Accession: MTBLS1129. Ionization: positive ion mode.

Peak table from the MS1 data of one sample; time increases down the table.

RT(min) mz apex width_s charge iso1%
8.26 341.304 3.0e3 3 - -
8.26 497.383 2.3e3 3 - -
8.26 628.459 7.6e3 3 2 61
8.27 605.935 8.8e3 3 - -
8.27 719.629 7.6e3 3 1 45
8.27 624.909 4.4e3 3 - -
8.27 627.390 3.4e3 4 - -
8.27 608.408 2.8e3 3 - -
8.27 614.701 2.3e3 2 - -
8.28 540.356 1.3e4 3 2 58
8.28 526.887 7.9e3 3 - -
8.28 427.307 4.3e3 5 - -
8.28 453.356 4.0e3 3 - -
8.28 630.939 2.8e3 3 2 47
8.28 529.364 2.4e3 3 2 82
8.28 409.329 6.3e3 3 - -
8.28 365.303 3.0e3 4 - -
8.28 666.475 2.6e3 20 - -
8.29 606.945 5.1e3 3 - -
8.29 583.921 1.1e4 3 2 97
8.29 319.298 8.2e3 3 1 20
8.29 606.954 5.7e3 3 - -
8.29 602.898 5.5e3 3 2 72
8.29 792.567 5.3e3 5 - -
8.29 746.567 4.0e3 2 - -
8.29 512.504 3.9e3 4 1 36
8.29 608.925 3.3e3 3 2 49
8.29 592.685 3.0e3 1 - -
8.29 586.400 2.7e3 3 - -
8.30 518.342 1.2e4 3 2 55
8.30 505.376 5.4e3 3 - -
8.30 507.352 3.7e3 3 2 58
8.30 605.378 3.1e3 3 - -
8.30 523.852 2.4e3 5 - -
8.30 399.249 2.5e3 14 - -
8.31 494.565 1.1e4 4 1 31
8.31 568.429 9.3e3 2 1 37
8.31 584.938 4.8e3 3 2 44
8.31 586.909 3.9e3 3 2 46
8.31 561.907 1.5e4 3 - -
8.31 564.385 5.2e3 3 - -
8.31 580.885 5.0e3 3 - -
8.31 583.368 4.3e3 3 - -
8.31 570.666 3.1e3 2 - -
8.32 562.417 1.2e4 3 - -
8.32 496.330 1.2e4 3 2 53
8.32 482.862 1.0e4 4 2 51
8.32 964.712 7.4e3 3 1 51
8.32 564.896 4.3e3 3 - -
8.32 485.340 3.8e3 3 - -
8.32 969.663 3.8e3 3 1 56
8.32 427.302 4.4e3 7 - -
8.33 539.895 1.9e4 3 2 56
8.33 542.372 5.7e3 3 2 69
8.33 247.167 4.7e3 36 - -
8.33 558.872 4.6e3 3 2 87
8.33 548.651 2.7e3 2 - -
8.33 561.348 3.4e3 3 - -
8.33 701.393 2.4e3 8 - -
8.34 920.685 1.0e4 3 1 42
8.34 474.316 1.0e4 3 2 50
8.34 460.848 8.4e3 3 2 45
8.34 925.642 4.5e3 3 1 50
8.34 149.081 4.4e3 52 - -
8.34 463.321 4.3e3 3 2 49
8.34 217.104 8.7e3 10 - -
8.34 768.547 4.0e3 12 - -
8.34 536.860 3.7e3 3 - -
8.34 539.340 3.4e3 4 - -
8.35 520.360 8.4e3 3 2 58
8.35 792.556 4.4e3 4 - -
8.35 657.367 3.0e3 8 - -
8.35 915.542 3.0e3 18 - -
8.35 881.612 5.8e3 3 1 43
8.35 372.295 4.7e3 2 - -
8.35 441.312 3.8e3 4 2 50
8.35 613.341 2.7e3 8 - -
8.36 876.660 1.2e4 3 1 47
8.36 449.826 1.2e4 3 1 14
8.36 229.139 8.9e3 3 - -
8.36 452.302 6.5e3 3 2 49
8.36 447.347 5.9e3 3 2 48
8.36 438.834 3.9e3 3 2 48
8.36 230.141 2.9e3 16 - -
8.36 990.726 2.0e4 3 1 46
8.36 498.347 8.9e3 3 2 56
8.36 515.358 3.3e3 21 - -
8.36 568.566 2.3e3 4 - -
8.37 995.679 1.1e4 3 1 51
8.37 514.847 2.9e3 3 - -
8.37 341.304 1.1e4 3 1 18
8.37 837.587 7.1e3 3 1 39
8.37 312.092 3.3e3 4 - -
8.38 610.578 5.0e3 3 1 33
8.38 430.289 3.9e3 3 2 55
8.38 495.315 2.7e3 4 - -
8.39 473.856 2.1e4 3 2 51
8.39 951.658 1.4e4 3 1 44
8.39 633.149 6.2e3 2 1 45
8.39 812.606 3.3e3 4 - -
8.39 476.331 9.7e3 3 2 55
8.39 472.360 4.9e3 15 - -
8.40 793.559 1.0e4 3 1 52
8.40 371.099 2.3e3 3 - -
8.41 465.312 1.8e4 3 2 52
8.41 907.630 1.6e4 3 1 46
8.41 460.355 1.3e4 3 2 55
8.41 451.843 8.1e3 3 2 52
8.41 454.320 6.8e3 3 2 53
8.41 718.539 5.4e3 14 1 39
8.42 749.532 9.6e3 3 1 44
8.42 746.596 4.4e3 4 1 32
8.42 745.569 7.4e3 6 1 62
8.42 440.815 4.4e3 3 2 65
8.43 863.605 1.8e4 3 1 44
8.43 443.298 1.0e4 3 2 52
8.43 440.820 4.2e3 3 2 67
8.43 520.362 2.8e3 3 - -
8.43 585.271 2.7e3 2 - -
8.43 607.249 2.4e3 3 - -
8.43 299.139 5.5e3 3 1 20
8.43 427.307 4.2e3 6 - -
8.43 472.366 3.8e3 4 - -
8.44 700.554 1.7e4 3 - -
8.44 705.511 7.3e3 2 1 35
8.44 242.282 3.7e3 40 - -
8.44 218.151 3.0e3 20 - -
8.44 819.581 1.7e4 3 1 54
8.44 242.285 3.6e3 3 - -
8.44 821.529 3.3e3 17 - -
8.44 561.416 2.9e3 3 - -
8.44 816.643 2.5e3 3 - -
8.44 421.284 2.3e3 2 2 57
8.45 794.585 2.3e3 4 - -
8.46 656.529 1.9e4 3 1 33
8.46 775.551 1.6e4 3 - -
8.46 776.576 9.2e3 3 1 20
8.46 661.485 7.7e3 2 1 33
8.46 772.614 4.5e3 7 1 25
8.46 220.023 4.1e3 30 - -
8.47 737.515 6.6e3 4 1 44
8.48 617.459 9.5e3 3 1 29
8.48 166.106 5.0e3 22 - -
8.48 731.525 1.7e4 3 - -
8.48 693.490 1.2e4 4 1 34
8.48 567.377 7.7e3 3 - -
8.49 324.327 4.0e3 3 - -
8.50 573.432 1.7e4 3 1 24
8.50 593.395 2.4e3 4 - -
8.50 687.500 1.7e4 3 - -
8.50 217.107 7.8e3 4 - -
8.51 284.297 1.5e4 1 - -
8.51 332.332 9.8e3 1 - -
8.51 280.099 6.4e3 8 - -
8.51 393.213 6.3e3 2 - -
8.51 132.056 2.7e3 2 - -
8.51 782.851 1.1e4 10 - -
8.51 820.524 7.8e3 8 - -
8.51 507.427 4.8e3 2 - -
8.51 471.333 4.2e3 24 - -
8.51 890.529 4.2e3 16 - -
8.51 804.839 3.7e3 10 - -
8.51 705.583 2.8e3 6 - -
8.52 685.434 1.6e4 14 1 40
8.52 872.535 1.2e4 16 1 44
8.52 427.303 5.5e3 17 - -
8.52 628.515 4.0e3 4 - -
8.52 552.481 3.6e3 2 - -
8.52 607.387 3.6e3 12 1 48
8.52 721.642 2.7e3 4 1 48
8.52 273.166 2.5e3 2 - -
8.52 715.153 2.4e3 2 - -
8.52 463.399 1.9e4 3 - -
8.52 508.453 7.7e3 4 - -
8.52 557.458 6.2e3 2 1 21
8.52 584.487 6.1e3 4 1 33
8.52 762.570 3.4e3 5 - -
8.53 436.401 9.9e3 2 1 27
8.53 473.361 9.7e3 4 - -
8.53 540.462 5.2e3 4 1 31
8.53 441.572 3.8e3 2 - -
8.53 622.523 2.8e3 2 - -
8.53 522.597 1.8e4 5 1 34
8.53 889.527 9.2e3 18 - -
8.53 271.158 2.4e3 4 - -
8.54 787.601 1.5e4 36 - -
8.54 709.509 9.7e3 11 - -
8.54 229.139 9.6e3 8 - -
8.54 397.533 6.5e3 2 - -
8.54 383.278 3.6e3 2 - -
8.54 392.372 2.9e3 3 - -
8.54 331.321 2.4e3 3 - -
8.55 533.440 8.9e3 1 - -
8.55 578.497 6.3e3 3 1 34
8.55 166.104 4.2e3 2 - -
8.56 534.470 1.6e4 3 1 31
8.56 511.629 4.8e3 2 - -
8.56 768.575 2.4e3 3 - -
8.56 463.409 9.7e3 2 - -
8.56 483.345 4.6e3 3 1 26
